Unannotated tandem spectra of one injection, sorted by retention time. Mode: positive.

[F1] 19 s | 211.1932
88.1095:999 169.0890:55 169.1088:35 127.0378:20 126.0646:20

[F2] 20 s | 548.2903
548.2927:999 531.1879:286 530.2083:163 336.0577:142 531.2662:135 530.1737:115 389.0592:108 531.3071:101 451.3269:101 442.0595:96

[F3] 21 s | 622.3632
605.3357:999 112.8952:693 590.1292:534 184.0727:407 278.9037:363 393.0623:339 244.7892:324 547.0884:315 562.2021:307 268.8348:271

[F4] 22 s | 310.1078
310.1076:999 292.0964:364 119.0493:157 250.0844:114 112.8962:101 222.0924:73 248.1069:61 103.0559:58 120.0460:26 137.9420:24

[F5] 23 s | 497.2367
497.2345:999 316.9200:318 136.9398:300 218.9422:230 234.9163:141 398.9228:94 300.9459:81 332.8941:57 437.0020:40 414.8980:19

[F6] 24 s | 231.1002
185.0886:999 170.0650:345 153.0629:177 141.0641:130 152.0558:94 169.0565:80 154.0712:74 155.0774:60 115.0479:59 158.0637:54

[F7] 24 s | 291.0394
291.0400:999 208.9914:20 209.0121:15 94.9321:12 136.9409:11 231.0979:10 208.9709:10 209.0673:8 114.8940:8 116.8931:7

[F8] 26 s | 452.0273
370.0241:999 452.0248:555 354.0504:388 332.0566:44

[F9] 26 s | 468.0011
370.0247:999 468.0001:254 451.1648:226 395.1009:69 331.1290:37 377.0955:22 433.1590:22 451.3206:22

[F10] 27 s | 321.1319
321.1300:999 207.0643:288 303.1209:250 159.0429:69 275.1217:50 276.9048:49 176.8766:30 160.9022:24 138.9389:22 238.1556:18

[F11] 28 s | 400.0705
400.0751:999 88.1132:63 365.1898:35 338.0665:29 365.1628:26 365.2208:26 383.1704:26 167.1087:22 136.9375:22 137.9403:21

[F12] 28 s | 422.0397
422.0384:999 377.9310:83 305.9030:40 387.1496:24 387.2274:24 362.0194:23 360.0912:23 354.0485:23 239.9685:19 404.0381:18

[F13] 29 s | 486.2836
486.2848:999 100.1133:566 387.1816:163 83.0874:55 105.0708:48 267.1230:24 121.0648:19 55.0568:16 484.7384:16

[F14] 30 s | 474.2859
88.1136:999 88.0769:217 387.1796:82 59.0629:69 415.2119:61 119.0866:29 219.1746:21

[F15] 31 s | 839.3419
453.1647:999 425.1344:487 839.3346:115

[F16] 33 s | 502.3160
88.1134:999 415.2127:176 119.0862:88 88.0756:32

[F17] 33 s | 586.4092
299.1378:999 300.1443:927 200.2369:920 371.2317:206 586.4105:156 569.4211:68 283.1676:48 172.1070:45 133.0858:43 455.1642:40

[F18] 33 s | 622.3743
622.3734:999 219.1740:634 387.1788:137 437.1978:83 404.2121:49 208.1772:49 415.1948:24 437.1750:23 432.2372:23 208.1022:21

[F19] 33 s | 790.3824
387.1811:999 404.2068:679 790.3786:253 267.1224:60 453.1681:51 105.0714:48 281.1021:35 454.1706:27 121.0654:27 437.1911:26

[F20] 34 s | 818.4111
415.2114:999 432.2381:467 387.1804:309 818.4092:221 404.2070:181 119.0863:114 281.1381:70 135.0810:33 267.1238:25

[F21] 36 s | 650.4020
650.3984:999 219.1736:559 415.2106:202 235.1788:193 236.1815:137 432.2350:50 119.0854:39 437.1958:24 454.1671:24 236.1346:22

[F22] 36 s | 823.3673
437.1934:999 823.3632:340 409.1620:232 453.1662:27

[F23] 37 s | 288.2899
288.2892:999 253.2160:374 271.2252:115 235.2083:38 217.1951:36 214.2552:29 95.0864:27 203.0621:26 120.1039:19 253.1790:17

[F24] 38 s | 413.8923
119.0820:999 88.1138:801 100.1148:756 133.0557:83

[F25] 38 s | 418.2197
418.2213:999 119.0858:452 120.0895:413 121.0924:108 135.0798:47 401.2025:39 136.0845:35 400.2091:31 383.1857:29 284.1475:23

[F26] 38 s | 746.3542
415.2111:999 432.2376:518 119.0860:120 746.3494:51 281.1372:49 453.1693:32 135.0818:26 454.1663:25 332.1576:23

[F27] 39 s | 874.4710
460.2683:999 415.2101:349 443.2061:137 432.2385:66 119.0858:59 281.1384:26

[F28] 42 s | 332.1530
149.0599:999 315.1237:168 105.0335:108 332.1512:76

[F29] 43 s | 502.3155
88.1133:999 415.2116:185 119.0856:92 88.0757:35 135.0816:22

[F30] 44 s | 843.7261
453.1660:999 415.2047:663 456.1707:591 455.1588:463 432.2428:338 416.2219:310 429.2393:281 437.1873:221 826.5641:187 119.0842:142

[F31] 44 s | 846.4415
415.2107:999 432.2371:346 281.1385:133 119.0857:116 846.4390:116 135.0806:53 397.2017:47 295.1180:41

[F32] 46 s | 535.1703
453.1669:999 535.1650:311 475.1476:109 437.1924:91

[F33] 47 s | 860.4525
429.2262:999 446.2528:550 860.4528:259 415.2112:173 432.2354:62 119.0863:60 133.1016:46 281.1385:30 295.1541:20

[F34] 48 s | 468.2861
468.2854:999 100.1133:279 451.1612:131 395.1012:62 451.3526:54 433.3355:37 83.0876:36 331.1324:32 415.3165:31 283.1752:30

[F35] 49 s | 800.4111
415.2114:999 369.1819:614 386.2092:349 432.2392:283 800.4150:274 313.1211:111 119.0864:97 281.1381:61 135.0808:23

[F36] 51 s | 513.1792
513.1789:999 453.1575:530 379.1043:98 319.0873:68 245.0365:43 233.0495:31 229.0543:28 215.0365:26 289.0764:26 185.0114:21

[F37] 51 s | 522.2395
449.1486:999 393.0864:390 522.2403:208 505.2168:142 337.0248:114 260.9942:44 437.1935:36 385.1647:35 460.1783:25 265.1072:24

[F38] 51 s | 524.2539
451.1644:999 395.1017:175 524.2546:160 331.1308:112 507.2245:84 387.1921:83 433.1533:79 377.0916:50

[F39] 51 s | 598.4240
230.2478:999 598.4196:447 437.2024:47 536.1755:45 515.3088:43 581.3809:42 415.2257:35 581.4353:29 211.2043:23 371.2343:22

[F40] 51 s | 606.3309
606.3311:999 451.1641:448 550.2653:229 395.1028:48 100.1131:48 387.1935:30 433.1558:30 331.1281:29 377.0891:15

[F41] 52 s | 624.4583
228.2683:999 624.4626:102

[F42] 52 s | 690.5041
690.4994:999 254.2835:419 673.4641:59 547.3341:50 276.2786:36 177.1137:33 673.4913:33 133.0849:31 453.1689:28 453.1557:27

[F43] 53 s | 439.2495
439.2451:999 119.0863:958 261.1129:454 133.0638:184 403.3175:101 305.1287:85 305.1792:77 263.1244:72 214.9533:57 304.1191:51

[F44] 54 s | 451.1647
451.1641:999 395.1012:293 331.1302:253 377.0925:108 387.1935:100 433.1507:90 175.0144:62 434.1762:60 275.0676:29 321.0324:28

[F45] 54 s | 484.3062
484.3040:999 88.1136:275 100.1132:193 251.1281:73 431.3550:60 449.3657:46 133.0654:45 88.0773:39 467.3696:39 403.3573:31

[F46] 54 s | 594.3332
594.3301:999 88.1129:115 538.2678:105 451.1649:44 577.2714:12 538.2260:9 387.1895:6 433.1573:5

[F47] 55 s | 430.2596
430.2574:999 133.0656:870 251.1281:784 413.1947:264 88.1136:197 385.2003:160 279.1228:123 119.0845:32 263.1268:28 395.1843:26

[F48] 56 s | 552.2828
451.1644:999 552.2856:947 395.1024:202 331.1304:134 535.4014:87 496.2236:81 387.1884:72 433.1531:69 377.0878:50 517.3848:47

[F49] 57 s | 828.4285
415.2106:999 397.2024:961 414.2291:891 828.4367:671 432.2359:498 119.0855:329 263.1299:277 444.2473:134 372.3083:111 281.1410:96

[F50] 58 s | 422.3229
422.3282:999 405.1593:991 349.0960:958 293.0346:193 175.0158:100 387.2799:45 88.1115:34 323.2063:29 405.3275:27 359.3138:26

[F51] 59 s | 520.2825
503.2311:999 447.1721:101 217.0996:58 88.1130:38 353.1875:37 184.0724:26 185.0753:23 502.3237:22

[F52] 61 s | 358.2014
341.0944:999 358.2025:770 313.1417:276 256.9628:135 173.1339:99 341.1811:90 341.2641:78 149.0239:77 205.0901:67 229.0368:56

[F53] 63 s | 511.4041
476.3806:999 256.3014:973 494.3925:718 458.3609:487 493.3832:431 430.3755:354 475.3784:325 257.2915:205 478.3272:155 440.3588:149

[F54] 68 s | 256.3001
256.3001:999 60.0837:91 57.0733:57 71.0878:37 58.0684:30 85.1026:20

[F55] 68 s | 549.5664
256.3001:999 549.5666:475 257.3034:112 258.3059:56

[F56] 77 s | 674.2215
614.1808:999 616.1760:420 674.2264:127 555.1686:42 256.3012:31 657.3165:28 557.1727:28 657.2282:27 503.2950:27 657.4673:23

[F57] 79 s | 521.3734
184.0737:999 503.3329:637 185.0764:319 104.1082:237 125.0007:68 105.1110:67 86.0983:43 338.2769:43 519.6846:41 444.2596:30

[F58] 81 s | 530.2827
530.2830:999 389.2690:270 100.1132:196 431.1738:56 281.2474:48 317.2716:25 88.1139:21 203.1805:17 513.4123:17 83.0869:15

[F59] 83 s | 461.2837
461.2809:999 59.0631:364 416.2090:230 119.0854:89 426.2343:56 120.0890:53 250.1178:52 249.1076:32 133.0646:28 420.1765:26

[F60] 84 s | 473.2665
473.2629:999 59.0630:153 456.2410:46 455.3569:29 392.3615:21 402.3497:20 456.3857:20 455.3899:14 455.3176:11 378.3552:10

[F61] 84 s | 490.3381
490.3356:999 88.1133:986 88.0758:100 100.1118:23 431.1799:22 59.0626:22

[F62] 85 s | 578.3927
520.3382:999 578.3868:352 518.3245:138 561.2800:127 451.1619:113 184.0731:93 502.3274:55 395.1013:31 479.1944:28 104.1083:23

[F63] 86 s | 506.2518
489.2244:999 365.2673:325 105.0713:171 506.2469:144 249.1116:137 369.1706:115 383.1494:35 119.0506:32 102.1303:27 455.1812:25

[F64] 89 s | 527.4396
527.4385:999 59.0640:211 510.3246:96 184.0722:54 467.1449:37 125.1080:35 510.3830:35 497.7736:33 386.2674:32 104.1089:27

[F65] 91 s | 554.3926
496.3382:999 184.0730:139 554.3923:135 478.3279:76 104.1077:25

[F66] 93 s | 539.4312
521.4178:999 539.4304:522 503.4034:332 504.4194:193 522.4196:153 391.3585:117 379.2852:91 468.4006:62 467.3933:59 393.3704:56

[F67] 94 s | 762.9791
762.9746:999 616.1743:230 515.3116:50 104.1071:27 478.3300:25 496.3406:15 515.8145:8 485.7798:7 703.2645:7 760.5325:6

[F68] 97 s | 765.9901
518.3210:999 765.9827:257 459.2483:229 519.3262:53 104.1094:24

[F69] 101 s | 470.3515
285.1797:999 284.1777:773 453.3695:706 283.1768:485 133.0858:263 434.3713:245 89.0623:228 416.3610:225 370.7319:157 177.1110:142

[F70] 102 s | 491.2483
435.1688:999 229.0018:440 183.0415:193 379.1031:109 165.0300:90 117.0110:33 446.1927:30 147.0205:24

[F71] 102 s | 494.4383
494.4419:999 477.2163:504 88.1132:496 435.1700:391 229.0006:245 183.0437:94 256.3003:74 477.3775:56 379.0989:50 435.2831:48

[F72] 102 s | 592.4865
557.4575:999 279.2324:631 437.1761:245 277.2171:233 493.2370:188 436.1701:147 413.1952:109 575.4518:95 102.1295:94 539.4387:90

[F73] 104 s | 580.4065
522.3546:999 580.4075:176 184.0730:103 504.3443:55 104.1082:23

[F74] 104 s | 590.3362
435.1691:999 590.3359:706 491.2329:492 229.0020:248 183.0404:101 379.1077:88 100.1132:52 165.0316:31

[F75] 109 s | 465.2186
235.1467:999 331.1448:633 465.2200:414 220.1275:266 237.1637:195 223.1521:133 197.0723:102 448.3531:99 313.1364:93 119.0845:86

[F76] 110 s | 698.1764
638.1555:999 698.1761:559 594.1707:164 521.1376:119 284.3308:35 656.1813:34 656.1562:28

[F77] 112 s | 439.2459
319.1945:999 439.2472:543 379.2166:168 135.0815:60 207.1019:41 263.1282:33 133.0638:25 422.3616:24

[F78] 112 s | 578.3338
578.3362:999 435.1691:252 88.1131:244 229.0041:53 491.2336:50 533.2831:22 561.4095:18 183.0407:15 379.0996:14 165.0309:12

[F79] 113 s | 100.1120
55.0576:999 83.0879:795 100.1145:770 53.0419:40

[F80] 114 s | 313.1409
149.0247:999 91.0545:820 313.1445:515 205.0852:278 235.1509:203 220.1207:78 239.0694:76 254.1571:42 253.1007:42 88.1150:25

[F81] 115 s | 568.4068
510.3551:999 568.4094:138 184.0732:113 492.3425:73 104.1073:25

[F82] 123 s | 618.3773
618.3715:999 88.1133:561 531.2736:209 119.0856:57 397.2001:32 263.1271:25 88.0758:21 616.3996:17 411.1795:17 133.0653:14

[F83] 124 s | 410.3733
410.3723:999 59.0624:294 393.3062:72 336.2501:54 311.2181:51 393.2751:50 166.0924:49 151.0747:48 392.3306:43 375.2917:42

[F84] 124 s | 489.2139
377.0920:999 433.1551:697 489.2173:697 321.0292:442 147.0202:134 175.0160:35 241.0630:28

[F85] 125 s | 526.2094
509.1851:999 453.1240:256 327.2020:215 526.2113:126 509.4069:109 223.0510:91 184.0741:79 397.0613:69 133.0854:62 89.0606:36

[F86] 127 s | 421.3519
239.1490:999 361.2201:539 133.0860:264 88.1116:159 177.1115:128 89.0624:123 326.0560:116 326.0350:87 403.2572:86 377.2425:83

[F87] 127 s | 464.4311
464.4291:999 88.1134:844 171.1378:719 292.2992:463 310.3078:302 447.3378:236 446.3067:200 429.3417:125 401.3338:56 390.2702:51

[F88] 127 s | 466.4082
466.4094:999 449.3620:245 431.3522:207 403.3555:193 413.3396:155 239.1489:147 389.3375:47 421.3446:41 279.2381:19 367.3329:17

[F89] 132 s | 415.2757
295.1943:999 415.2763:216 355.2145:182 355.2487:58 119.0866:32

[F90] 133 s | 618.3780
618.3738:999 88.1135:164 559.1657:112 558.4423:57 531.2710:40 339.2480:30 616.5064:25 340.2520:22 338.2375:21

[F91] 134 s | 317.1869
317.1864:999 281.2472:135 257.2647:97 299.1729:69 282.2068:45 196.9203:38 282.2585:34 100.1071:33 256.9790:32 300.1594:23

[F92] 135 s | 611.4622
524.3699:999 551.4327:455 295.1946:410 576.4664:143 594.4822:132 184.0725:92 506.3582:86 558.4553:65 280.2345:37 279.2310:30

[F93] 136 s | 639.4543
639.4507:999 622.3115:86 433.1559:63 524.3670:61 621.4520:33 387.2008:32 377.0946:25 579.4228:24 604.5034:22 331.1260:19

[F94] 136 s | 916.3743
660.1379:999 856.5089:713 616.1661:574 546.3536:551 617.1750:376 617.4695:323 616.1948:228 678.1508:225 660.2733:223 660.1609:189

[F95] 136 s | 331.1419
220.1246:999 235.1485:769 236.1175:159 149.0258:152 314.1434:141 299.1216:108 205.0903:102 91.0558:101 225.0695:101 150.0295:99

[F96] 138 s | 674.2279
616.1764:999 614.1801:946 674.2274:237 184.0740:54 555.1621:39 557.1677:27 460.2802:21

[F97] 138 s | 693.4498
633.4387:999 184.0738:187 635.4385:160 633.1809:160 547.3491:140 633.3047:131 633.1559:121 100.1135:113 576.4786:104 524.3716:102

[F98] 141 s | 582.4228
524.3707:999 582.4233:134 184.0733:100 506.3585:73 104.1073:22

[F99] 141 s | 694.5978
694.5945:999 100.1124:134 579.5324:134 634.4402:41 279.2313:16 577.4786:13 184.0742:12 636.4291:11 595.5027:10 595.3021:10

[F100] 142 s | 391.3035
149.0233:999 167.0339:129 279.1591:76 71.0875:29 261.1484:23 113.1328:23

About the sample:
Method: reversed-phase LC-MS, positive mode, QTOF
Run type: pooled QC
Study: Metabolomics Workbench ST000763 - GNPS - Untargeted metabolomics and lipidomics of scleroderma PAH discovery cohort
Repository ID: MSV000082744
